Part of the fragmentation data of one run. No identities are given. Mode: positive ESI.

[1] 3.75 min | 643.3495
602.0225 [59]
643.3511 [1000]

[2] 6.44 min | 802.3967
140.0715 [84]
152.0703 [217]
188.0913 [91]
220.0371 [67]
294.0752 [97]
337.2748 [914]
338.2778 [199]
538.2917 [213]
539.3017 [62]
556.3036 [1000]
557.3076 [357]
558.3069 [60]
586.3099 [181]
587.3162 [68]
604.3237 [149]
766.3766 [71]
784.3842 [68]
802.4055 [65]

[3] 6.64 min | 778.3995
140.0711 [98]
152.0726 [71]
170.0779 [50]
220.0355 [134]
294.0735 [70]
313.2753 [968]
314.2774 [149]
337.2744 [48]
514.2947 [189]
515.2975 [83]
532.3046 [1000]
533.3087 [208]
562.3138 [99]
563.3165 [52]
580.3357 [50]
760.3829 [77]
778.4054 [52]

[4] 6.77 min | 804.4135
122.0598 [64]
140.0699 [100]
152.0707 [195]
188.0916 [73]
220.0367 [85]
294.0738 [57]
339.2905 [883]
340.2948 [179]
480.3065 [62]
540.3088 [196]
558.3203 [1000]
559.3245 [306]
560.3254 [63]
588.3294 [158]
589.3348 [54]
606.3420 [102]
768.3935 [55]
804.4155 [85]

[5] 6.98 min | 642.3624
122.0599 [82]
140.0710 [70]
152.0714 [93]
188.0915 [315]
206.1031 [121]
220.0365 [77]
294.0736 [93]
339.2905 [1000]
340.2952 [228]
540.3101 [141]
558.3196 [373]
559.3256 [131]
588.3333 [50]
606.3396 [48]

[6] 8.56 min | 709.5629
247.2416 [64]
265.2536 [215]
339.2904 [130]
353.2677 [429]
354.2693 [96]
357.3011 [60]
379.2839 [1000]
380.2863 [244]

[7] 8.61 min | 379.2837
121.0654 [215]
122.0687 [58]
130.9997 [17]
322.2151 [17]
339.2184 [56]
340.2254 [39]
357.2354 [33]
379.2835 [1000]

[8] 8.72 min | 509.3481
455.3349 [119]
509.3462 [1000]

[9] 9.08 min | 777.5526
184.0705 [45]
197.9618 [58]
335.2599 [78]
337.2764 [125]
338.2787 [56]
381.2978 [82]
421.2947 [1000]
422.2982 [183]
597.4917 [76]
615.5018 [843]
616.5043 [400]
617.5095 [100]

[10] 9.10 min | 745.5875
254.1470 [97]
267.2695 [303]
341.3062 [518]
342.3103 [105]
381.3000 [501]
382.3029 [1000]
383.3054 [951]
384.3084 [393]
385.3109 [91]
385.7771 [114]
387.2775 [312]
387.7772 [142]
388.2759 [135]
430.2523 [103]
431.2461 [140]
433.2455 [202]
507.2876 [192]
509.2801 [100]

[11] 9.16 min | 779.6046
381.2993 [171]
421.2942 [1000]
422.2967 [228]
455.2173 [49]

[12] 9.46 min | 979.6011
337.2776 [13]
338.2786 [14]
354.2755 [8]
616.5110 [15]
617.5125 [9]
683.3622 [26]
684.3621 [9]
699.3571 [22]
808.5820 [10]
979.6006 [1000]

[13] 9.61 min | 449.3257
163.0859 [90]
163.1234 [1000]
164.1260 [146]
180.1290 [57]
180.1501 [174]
187.0382 [607]
188.0407 [90]
205.0477 [40]
352.3501 [45]
446.3707 [54]
446.4140 [611]
447.2924 [109]
447.4173 [215]
449.3232 [170]

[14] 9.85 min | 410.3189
81.0694 [72]
95.0855 [62]
105.0696 [63]
109.1032 [60]
135.0800 [53]
135.1185 [97]
147.1140 [70]
150.0645 [77]
151.0756 [1000]
152.0807 [178]
165.0906 [73]
189.0900 [125]
191.1082 [366]
192.1120 [62]
203.1057 [73]
205.1203 [69]
206.1294 [64]
410.3203 [54]

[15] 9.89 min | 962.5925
681.3508 [70]
682.3534 [16]
683.3625 [50]
684.3612 [16]
799.5375 [11]
962.5938 [1000]

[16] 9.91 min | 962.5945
681.3488 [73]
682.3533 [25]
683.3607 [44]
684.3667 [21]
736.5397 [10]
799.5359 [18]
962.5934 [1000]

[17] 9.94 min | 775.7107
122.0970 [98]
184.0742 [1000]
185.0780 [47]
388.3602 [924]
389.3634 [286]
390.3673 [46]
756.5546 [121]

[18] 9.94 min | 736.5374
184.0744 [12]
304.2660 [25]
306.2808 [34]
308.2954 [27]
717.4409 [12]
736.5370 [1000]

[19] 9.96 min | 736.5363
184.0750 [9]
304.2667 [20]
306.2801 [15]
308.2930 [11]
482.3054 [10]
575.5031 [12]
733.5677 [9]
736.5366 [1000]

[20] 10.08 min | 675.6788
184.0741 [1000]
185.0775 [98]
338.3432 [797]
339.3471 [226]
340.3495 [48]
494.5027 [49]
672.4911 [628]
673.4978 [469]

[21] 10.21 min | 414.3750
123.0805 [66]
131.0875 [61]
135.1175 [43]
144.1373 [48]
145.1418 [59]
148.1133 [567]
149.0987 [46]
149.1133 [66]
151.0758 [1000]
152.0774 [109]
177.0929 [297]
191.1063 [227]
192.1100 [41]
205.1233 [94]
284.2954 [52]

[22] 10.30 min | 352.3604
284.2976 [102]
352.3598 [1000]

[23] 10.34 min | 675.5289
184.0742 [926]
185.0767 [42]
337.2385 [73]
393.2612 [41]
672.4890 [42]
673.5042 [782]
675.5194 [1000]

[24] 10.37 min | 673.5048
184.0741 [1000]
185.0780 [67]
671.4897 [105]
673.5046 [772]

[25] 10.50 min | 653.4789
121.1012 [8]
184.0742 [31]
317.2110 [46]
318.2154 [14]
337.2760 [22]
338.2807 [10]
339.2936 [21]
373.2338 [26]
374.2418 [9]
650.5038 [18]
651.4607 [17]
651.5236 [39]
653.4778 [1000]

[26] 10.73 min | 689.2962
81.0710 [42]
179.1437 [103]
195.0909 [42]
327.2584 [54]
331.2643 [324]
332.2692 [241]
333.2780 [84]
337.2747 [59]
355.2885 [155]
377.2708 [53]
521.3846 [1000]
522.3892 [350]
547.4737 [143]
548.4775 [63]
631.4906 [86]
685.5458 [105]
686.5464 [278]
687.5486 [189]

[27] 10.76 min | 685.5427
179.1442 [123]
303.2697 [91]
331.2654 [1000]
332.2680 [216]
333.2800 [77]
337.2758 [118]
405.3029 [116]
685.5441 [955]

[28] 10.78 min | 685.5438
175.1480 [41]
179.1437 [103]
303.2709 [89]
331.2648 [1000]
332.2689 [273]
333.2761 [66]
337.2755 [143]
338.2809 [60]
405.3047 [91]
423.3098 [52]
685.5437 [802]

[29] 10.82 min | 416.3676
150.0681 [174]
151.0761 [1000]
152.0811 [127]
177.0923 [70]
191.1075 [171]
416.3673 [226]

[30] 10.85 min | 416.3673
150.0690 [171]
151.0759 [1000]
152.0810 [107]
177.0925 [70]
191.1084 [189]
416.3675 [239]

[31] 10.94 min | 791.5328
184.0730 [111]
185.0764 [12]
313.2705 [9]
483.2923 [8]
507.2902 [11]
509.3134 [8]
511.2889 [73]
512.2946 [15]
513.3102 [8]
535.2921 [96]
536.2895 [18]
537.2992 [9]
576.5077 [8]
615.4966 [45]
616.4986 [13]
788.5851 [7]
789.5522 [84]
791.5333 [1000]

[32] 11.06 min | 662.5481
179.1443 [231]
313.2760 [184]
331.2653 [1000]
332.2695 [232]
405.3020 [83]
659.5228 [222]
660.5297 [156]
662.5466 [365]

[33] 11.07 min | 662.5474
179.1436 [172]
303.2698 [73]
313.2754 [147]
331.2656 [1000]
332.2686 [222]
333.2697 [47]
405.3044 [66]
659.5222 [271]
660.5290 [135]
662.5460 [376]

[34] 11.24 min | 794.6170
794.6177 [1000]

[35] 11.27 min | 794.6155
793.5747 [36]
794.6185 [1000]

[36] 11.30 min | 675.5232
184.0748 [275]
319.2305 [124]
321.2411 [59]
355.2874 [84]
445.2971 [49]
446.2972 [43]
447.3128 [50]
585.4567 [109]
587.4717 [53]
672.5297 [47]
673.5058 [991]
675.5241 [1000]

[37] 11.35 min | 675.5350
184.0757 [486]
321.2431 [105]
337.2335 [80]
355.2880 [120]
393.3008 [198]
394.2986 [89]
419.2872 [123]
435.3107 [78]
561.4487 [120]
587.4706 [108]
672.5323 [139]
673.5101 [1000]

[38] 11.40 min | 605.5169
306.2815 [46]
310.3217 [41]
321.2441 [79]
322.2480 [56]
345.2474 [40]
535.4351 [154]
536.4436 [52]
602.4483 [88]
603.4166 [53]
603.5117 [78]
605.5160 [1000]

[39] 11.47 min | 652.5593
81.0717 [46]
123.1154 [47]
263.2386 [96]
313.2808 [143]
314.2778 [63]
322.2745 [119]
337.2758 [119]
338.2809 [58]
587.4799 [73]
610.5396 [60]
649.4396 [56]
652.5579 [1000]

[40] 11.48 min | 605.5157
321.2433 [92]
602.5513 [30]
603.5015 [29]
605.5185 [1000]

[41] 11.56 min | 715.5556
343.2255 [12]
659.5299 [113]
660.5285 [38]
713.5453 [33]
715.5554 [1000]

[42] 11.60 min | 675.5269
109.1057 [35]
184.0745 [92]
185.0800 [28]
265.2581 [33]
293.2133 [46]
321.2439 [86]
323.2593 [59]
337.2727 [54]
355.2890 [48]
377.2614 [31]
383.3126 [37]
393.3049 [31]
419.2784 [31]
447.3187 [44]
561.4550 [56]
587.4743 [67]
673.5080 [98]
675.5241 [1000]

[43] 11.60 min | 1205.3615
263.2393 [18]
265.2540 [21]
307.2661 [60]
309.2825 [262]
310.2851 [66]
1201.8579 [13]
1202.3691 [31]
1202.8757 [28]
1203.3832 [33]
1203.8501 [18]
1205.3584 [1000]

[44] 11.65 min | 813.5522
184.0770 [18]
283.2684 [118]
677.5347 [18]
811.5694 [18]
811.6564 [18]
813.5530 [1000]

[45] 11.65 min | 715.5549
577.4453 [39]
659.5234 [85]
660.5362 [42]
713.5265 [42]
715.5542 [1000]

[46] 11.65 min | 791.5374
184.0758 [32]
283.2669 [101]
284.2700 [16]
791.5378 [1000]

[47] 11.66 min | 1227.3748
265.2538 [19]
307.2676 [53]
308.2687 [16]
309.2812 [177]
310.2868 [40]
1224.3833 [32]
1224.8756 [20]
1227.3723 [1000]

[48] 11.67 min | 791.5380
184.0756 [30]
283.2691 [67]
284.2701 [34]
659.5315 [23]
789.5964 [22]
791.5381 [1000]

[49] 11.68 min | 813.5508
283.2673 [149]
284.2759 [33]
577.4501 [49]
810.5552 [25]
810.6488 [42]
813.5511 [1000]

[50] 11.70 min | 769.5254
173.9912 [23]
216.0033 [32]
216.9241 [8]
283.2648 [100]
284.2725 [20]
577.4592 [16]
601.4884 [9]
769.5262 [1000]

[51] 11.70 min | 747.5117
283.2664 [52]
284.2689 [13]
327.2560 [15]
355.2885 [13]
383.3169 [11]
577.4495 [225]
578.4520 [73]
579.4603 [26]
745.5183 [23]
745.5697 [25]
747.5134 [1000]

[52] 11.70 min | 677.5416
184.0748 [97]
295.2263 [43]
321.2469 [50]
323.2624 [40]
356.2921 [33]
421.2986 [41]
449.3144 [33]
575.5029 [30]
587.4670 [38]
589.4831 [44]
675.5228 [374]
677.5409 [1000]

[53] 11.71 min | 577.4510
327.2550 [142]
349.2385 [92]
383.3197 [107]
384.3205 [54]
411.3522 [92]
439.3844 [209]
440.3852 [60]
461.3675 [66]
575.4183 [73]
575.5176 [45]
577.4514 [1000]

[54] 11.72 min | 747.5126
283.2675 [66]
284.2701 [15]
327.2587 [13]
383.3211 [14]
439.3827 [17]
440.3846 [19]
461.3695 [12]
577.4501 [298]
578.4536 [98]
579.4577 [30]
745.5635 [15]
747.5133 [1000]

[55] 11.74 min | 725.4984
173.0790 [8]
283.2660 [69]
284.2684 [21]
319.2235 [10]
371.2577 [9]
551.3253 [8]
577.4553 [38]
685.4449 [136]
686.4440 [54]
687.4453 [16]
725.4998 [1000]

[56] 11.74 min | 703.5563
283.2637 [202]
319.2266 [65]
383.3233 [97]
409.3425 [48]
421.2959 [58]
577.4488 [86]
613.4888 [55]
700.5255 [79]
701.5386 [639]
703.5526 [1000]

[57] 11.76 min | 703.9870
283.2665 [76]
284.2710 [19]
321.2424 [15]
383.3169 [18]
577.4479 [51]
607.4006 [15]
615.5032 [19]
701.5367 [135]
701.8106 [14]
703.9879 [1000]

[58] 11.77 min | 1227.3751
307.2653 [76]
309.2825 [185]
310.2891 [45]
1224.9052 [25]
1225.4081 [30]
1227.3752 [1000]

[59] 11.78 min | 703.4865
283.2685 [45]
284.2677 [12]
321.2310 [9]
383.3206 [14]
551.3399 [13]
577.4492 [26]
578.4518 [20]
701.4238 [10]
701.4852 [13]
701.5403 [59]
701.8163 [8]
703.4865 [1000]

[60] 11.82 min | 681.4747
283.2659 [39]
284.2682 [25]
439.2047 [22]
495.2718 [123]
496.2808 [25]
551.3359 [103]
552.3359 [28]
553.3425 [14]
607.3994 [104]
608.4010 [41]
609.3938 [13]
663.4661 [64]
664.4688 [18]
678.5505 [21]
679.4493 [14]
679.5317 [13]
681.4738 [1000]

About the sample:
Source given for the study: food metagenome
Mass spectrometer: maXis
Preparation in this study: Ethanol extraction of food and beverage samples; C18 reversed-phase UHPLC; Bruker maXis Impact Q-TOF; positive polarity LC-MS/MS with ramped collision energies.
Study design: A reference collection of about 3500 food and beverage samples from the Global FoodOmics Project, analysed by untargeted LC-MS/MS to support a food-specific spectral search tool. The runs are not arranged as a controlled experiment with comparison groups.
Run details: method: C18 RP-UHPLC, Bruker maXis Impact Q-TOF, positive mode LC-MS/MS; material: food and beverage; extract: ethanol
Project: Global Foodomics dataset 3500
Keywords: food
Accession: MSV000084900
